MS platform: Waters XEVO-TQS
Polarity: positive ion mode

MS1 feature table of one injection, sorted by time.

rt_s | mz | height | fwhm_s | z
1149 | 279.873 | 3.7e6 | 12 | -
1149 | 336.924 | 3.5e6 | 11 | -
1149 | 515.107 | 3.3e6 | 11 | -
1149 | 311.056 | 3.2e6 | 9 | -
1150 | 326.936 | 4.8e6 | 7 | -
1150 | 59.713 | 3.6e6 | 12 | -
1150 | 234.666 | 3.2e6 | 6 | -
1151 | 138.740 | 4.8e6 | 28 | -
1151 | 100.124 | 4.3e6 | 14 | -
1151 | 420.928 | 4.2e6 | 14 | -
1151 | 261.240 | 3.9e6 | 15 | -
1151 | 261.304 | 3.9e6 | 14 | -
1151 | 285.188 | 3.5e6 | 6 | -
1151 | 174.794 | 3.3e6 | 5 | -
1151 | 146.937 | 3.2e6 | 5 | -
1152 | 174.730 | 4.4e6 | 17 | -
1152 | 216.801 | 4.0e6 | 14 | -
1152 | 217.121 | 3.9e6 | 5 | -
1152 | 327.128 | 3.6e6 | 15 | -
1152 | 55.999 | 3.5e6 | 11 | -
1152 | 355.044 | 3.4e6 | 13 | -
1152 | 100.252 | 3.4e6 | 19 | -
1152 | 174.602 | 3.1e6 | 12 | -
1153 | 218.914 | 5.5e6 | 11 | -
1153 | 139.829 | 3.6e6 | 22 | -
1153 | 294.729 | 3.4e6 | 11 | -
1153 | 528.040 | 3.3e6 | 13 | -
1154 | 174.858 | 4.3e6 | 46 | -
1154 | 118.952 | 3.7e6 | 21 | -
1154 | 268.988 | 3.5e6 | 12 | -
1154 | 215.264 | 3.2e6 | 7 | -
1155 | 190.995 | 5.2e6 | 14 | -
1155 | 175.178 | 3.7e6 | 43 | -
1155 | 111.139 | 3.6e6 | 9 | -
1155 | 83.089 | 3.3e6 | 6 | -
1155 | 356.773 | 3.1e6 | 13 | -
1156 | 110.947 | 4.1e6 | 7 | -
1156 | 260.728 | 3.8e6 | 11 | -
1156 | 308.943 | 3.7e6 | 15 | -
1156 | 245.296 | 3.2e6 | 11 | -
1157 | 193.108 | 4.6e6 | 11 | -
1157 | 260.984 | 4.5e6 | 20 | -
1157 | 630.858 | 4.5e6 | 8 | -
1157 | 139.061 | 4.2e6 | 26 | -
1157 | 218.978 | 4.0e6 | 24 | -
1157 | 250.995 | 3.9e6 | 9 | -
1157 | 245.360 | 3.6e6 | 6 | -
1157 | 173.001 | 3.3e6 | 6 | -
1158 | 245.232 | 4.1e6 | 18 | -
1158 | 300.875 | 3.7e6 | 11 | -
1158 | 326.807 | 3.3e6 | 7 | -
1159 | 280.322 | 5.1e6 | 9 | -
1159 | 205.147 | 4.2e6 | 10 | -
1159 | 214.816 | 4.0e6 | 13 | -
1159 | 165.060 | 3.9e6 | 7 | -
1159 | 295.305 | 3.9e6 | 19 | -
1159 | 215.200 | 3.8e6 | 12 | -
1159 | 182.862 | 3.7e6 | 9 | -
1159 | 245.168 | 3.3e6 | 13 | -
1160 | 100.188 | 3.9e6 | 12 | -
1160 | 674.456 | 3.9e6 | 7 | -
1160 | 268.091 | 3.3e6 | 9 | -
1160 | 125.036 | 3.1e6 | 24 | -
1161 | 139.189 | 4.4e6 | 30 | -
1161 | 132.849 | 3.9e6 | 7 | -
1161 | 284.740 | 3.5e6 | 8 | -
1161 | 95.065 | 3.3e6 | 10 | -
1162 | 285.124 | 4.9e6 | 17 | -
1162 | 136.115 | 4.6e6 | 14 | -
1162 | 294.792 | 4.5e6 | 24 | -
1162 | 139.957 | 4.3e6 | 13 | -
1162 | 190.803 | 4.1e6 | 17 | -
1162 | 111.203 | 4.1e6 | 16 | -
1162 | 175.050 | 4.0e6 | 23 | -
1162 | 311.120 | 3.8e6 | 19 | -
1162 | 312.913 | 3.5e6 | 13 | -
1162 | 174.666 | 3.5e6 | 7 | -
1162 | 512.290 | 3.4e6 | 8 | -
1162 | 146.745 | 3.4e6 | 10 | -
1163 | 219.042 | 4.5e6 | 19 | -
1163 | 301.003 | 4.4e6 | 15 | -
1163 | 152.060 | 4.3e6 | 19 | -
1163 | 190.739 | 4.2e6 | 19 | -
1163 | 151.868 | 4.0e6 | 8 | -
1163 | 295.049 | 4.0e6 | 36 | -
1163 | 139.125 | 3.6e6 | 19 | -
1163 | 190.675 | 3.2e6 | 7 | -
1163 | 164.804 | 3.2e6 | 9 | -
1163 | 214.880 | 3.1e6 | 4 | -
1164 | 69.576 | 4.4e6 | 20 | -
1164 | 285.252 | 4.2e6 | 15 | -
1164 | 258.679 | 3.8e6 | 18 | -
1164 | 59.778 | 3.7e6 | 11 | -
1164 | 335.067 | 3.4e6 | 10 | -
1164 | 147.194 | 3.4e6 | 16 | -
1164 | 279.745 | 3.4e6 | 15 | -
1164 | 260.600 | 3.2e6 | 16 | -
1165 | 55.807 | 3.8e6 | 11 | -
1165 | 164.740 | 3.8e6 | 5 | -
1165 | 232.745 | 3.7e6 | 7 | -
1165 | 292.680 | 3.5e6 | 17 | -
1165 | 214.752 | 3.4e6 | 16 | -
1165 | 362.984 | 3.3e6 | 5 | -
1165 | 310.928 | 3.3e6 | 6 | -
1165 | 312.977 | 3.2e6 | 5 | -
1166 | 244.976 | 4.2e6 | 18 | -
1166 | 183.246 | 4.2e6 | 11 | -
1166 | 243.311 | 3.6e6 | 13 | -
1166 | 353.123 | 3.6e6 | 27 | -
1166 | 336.988 | 3.5e6 | 19 | -
1166 | 260.856 | 3.4e6 | 15 | -
1166 | 205.339 | 3.2e6 | 13 | -
1166 | 60.226 | 3.1e6 | 7 | -
1167 | 215.072 | 4.3e6 | 23 | -
1167 | 138.804 | 4.2e6 | 24 | -
1167 | 135.603 | 4.1e6 | 27 | -
1167 | 149.051 | 4.1e6 | 19 | -
1167 | 111.011 | 4.0e6 | 10 | -
1167 | 219.298 | 3.8e6 | 9 | -
1167 | 393.076 | 3.8e6 | 10 | -
1167 | 218.786 | 3.7e6 | 13 | -
1167 | 445.065 | 3.4e6 | 9 | -
1167 | 55.871 | 3.3e6 | 6 | -
1167 | 83.025 | 3.3e6 | 11 | -
1167 | 294.729 | 3.3e6 | 9 | -
1167 | 216.865 | 3.2e6 | 9 | -
1167 | 83.281 | 3.2e6 | 12 | -
1167 | 261.240 | 3.2e6 | 14 | -
1167 | 448.907 | 3.1e6 | 13 | -
1168 | 243.247 | 4.3e6 | 22 | -
1168 | 303.116 | 4.3e6 | 6 | -
1168 | 243.055 | 4.2e6 | 27 | -
1168 | 233.066 | 3.9e6 | 16 | -
1168 | 325.015 | 3.7e6 | 12 | -
1168 | 164.868 | 3.2e6 | 36 | -
1169 | 285.188 | 4.6e6 | 14 | -
1169 | 259.191 | 4.3e6 | 24 | -
1169 | 191.059 | 3.7e6 | 16 | -
1169 | 325.271 | 3.7e6 | 9 | -
1169 | 148.859 | 3.5e6 | 14 | -
1169 | 204.891 | 3.3e6 | 5 | -
1169 | 147.001 | 3.3e6 | 11 | -
1169 | 405.113 | 3.2e6 | 6 | -
1169 | 151.804 | 3.2e6 | 10 | -
1169 | 407.162 | 3.2e6 | 7 | -
1170 | 99.868 | 5.0e6 | 9 | -
1170 | 152.253 | 4.3e6 | 11 | -
1170 | 111.139 | 3.5e6 | 11 | -
1170 | 95.193 | 3.2e6 | 8 | -
1171 | 205.019 | 4.2e6 | 13 | -
1171 | 276.736 | 3.7e6 | 16 | -
1171 | 245.040 | 3.7e6 | 10 | -
1171 | 82.961 | 3.3e6 | 13 | -
1171 | 396.982 | 3.2e6 | 9 | -
1172 | 233.194 | 3.5e6 | 13 | -
1172 | 119.080 | 3.4e6 | 10 | -
1173 | 205.147 | 5.1e6 | 17 | -
1173 | 280.065 | 4.4e6 | 19 | -
1173 | 214.880 | 3.9e6 | 17 | -
1173 | 151.740 | 3.8e6 | 10 | -
1173 | 216.929 | 3.1e6 | 7 | -
1174 | 139.765 | 4.5e6 | 5 | -
1174 | 100.060 | 4.0e6 | 20 | -
1174 | 260.728 | 3.7e6 | 13 | -
1174 | 58.176 | 3.7e6 | 9 | -
1174 | 280.129 | 3.6e6 | 8 | -
1174 | 191.315 | 3.3e6 | 7 | -
1175 | 217.185 | 3.5e6 | 19 | -
1175 | 110.819 | 3.5e6 | 9 | -
1175 | 309.199 | 3.4e6 | 7 | -
1175 | 148.730 | 3.2e6 | 8 | -
1176 | 172.937 | 4.8e6 | 9 | -
1176 | 232.938 | 3.4e6 | 27 | -
1176 | 182.670 | 3.4e6 | 17 | -
1176 | 217.249 | 3.2e6 | 11 | -
1176 | 60.226 | 3.2e6 | 18 | -
1176 | 214.816 | 3.1e6 | 9 | -
1177 | 293.256 | 4.0e6 | 13 | -
1178 | 190.867 | 4.4e6 | 5 | -
1178 | 234.859 | 3.3e6 | 9 | -
1179 | 58.048 | 3.8e6 | 5 | -
1179 | 336.988 | 3.4e6 | 7 | -
1179 | 214.944 | 3.4e6 | 9 | -
1179 | 59.649 | 3.3e6 | 13 | -
1179 | 368.938 | 3.1e6 | 8 | -
1180 | 148.923 | 3.5e6 | 17 | -
1180 | 233.002 | 3.4e6 | 10 | -
1180 | 365.096 | 3.4e6 | 9 | -
1180 | 259.191 | 3.3e6 | 10 | -
1181 | 55.871 | 3.9e6 | 6 | -
1181 | 353.187 | 3.6e6 | 17 | -
1181 | 219.234 | 3.3e6 | 16 | -
1181 | 407.034 | 3.2e6 | 8 | -
1181 | 138.869 | 3.1e6 | 6 | -
1181 | 174.025 | 3.1e6 | 21 | -
1182 | 243.183 | 4.7e6 | 19 | -
1182 | 242.799 | 3.7e6 | 20 | -
1182 | 369.066 | 3.2e6 | 7 | -
1183 | 174.922 | 3.4e6 | 25 | -
1184 | 352.867 | 3.4e6 | 23 | -
1184 | 241.134 | 3.2e6 | 14 | -
1185 | 242.991 | 3.4e6 | 15 | -
1185 | 235.115 | 3.2e6 | 7 | -
1186 | 119.080 | 3.7e6 | 8 | -
1186 | 397.110 | 3.7e6 | 5 | -
1186 | 165.252 | 3.7e6 | 23 | -
1186 | 326.936 | 3.5e6 | 11 | -
1188 | 370.987 | 3.5e6 | 11 | -
1189 | 55.935 | 3.8e6 | 21 | -
1190 | 124.972 | 4.0e6 | 13 | -
1190 | 111.203 | 3.9e6 | 8 | -
1190 | 435.077 | 3.5e6 | 11 | -
1190 | 242.863 | 3.4e6 | 9 | -
1191 | 148.794 | 3.9e6 | 15 | -
1191 | 219.042 | 3.4e6 | 14 | -
1191 | 283.011 | 3.2e6 | 13 | -
1193 | 234.859 | 5.8e6 | 10 | -
1193 | 55.807 | 3.5e6 | 6 | -
1194 | 135.667 | 4.0e6 | 20 | -
